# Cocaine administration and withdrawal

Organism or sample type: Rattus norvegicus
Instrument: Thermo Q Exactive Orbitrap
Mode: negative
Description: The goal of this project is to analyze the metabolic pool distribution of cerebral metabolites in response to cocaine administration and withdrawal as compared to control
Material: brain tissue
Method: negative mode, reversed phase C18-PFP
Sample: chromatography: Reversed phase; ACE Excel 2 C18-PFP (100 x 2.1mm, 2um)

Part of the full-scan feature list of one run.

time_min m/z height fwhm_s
5.48 719.7 2.1e4 3
5.48 336.1 1.7e4 1
5.48 85.2 1.7e4 3
5.48 368.4 1.7e4 8
5.48 928.1 1.6e4 4
5.48 558.1 1.6e4 3
5.48 755.9 8.6e3 2
5.48 636.7 2.9e4 1
5.48 683.4 2.4e4 2
5.48 396.2 1.8e4 2
5.48 959.6 1.7e4 2
5.48 89.1 1.6e4 1
5.48 539.9 1.4e4 5
5.49 391.5 3.1e4 2
5.49 885.5 1.9e4 2
5.49 113.0 1.6e4 6
5.49 919.3 1.6e4 8
5.49 649.8 1.5e4 1
5.49 321.2 1.2e4 2
5.50 427.2 2.7e4 2
5.50 291.2 2.6e4 2
5.50 354.4 1.6e4 2
5.50 353.2 1.3e4 3
5.50 782.8 1.2e4 3
5.50 461.4 1.1e4 2
5.50 735.1 7.5e3 6
5.51 855.1 2.7e4 6
5.51 856.4 2.5e4 5
5.51 347.3 2.5e4 2
5.51 537.4 9.0e3 5
5.51 899.7 2.9e4 2
5.51 506.5 2.0e4 3
5.51 826.4 1.6e4 3
5.51 406.9 1.6e4 2
5.51 758.6 1.4e4 3
5.51 846.3 1.3e4 3
5.51 522.4 1.0e4 3
5.51 955.4 9.9e3 5
5.51 938.7 9.9e3 2
5.51 553.2 8.5e3 4
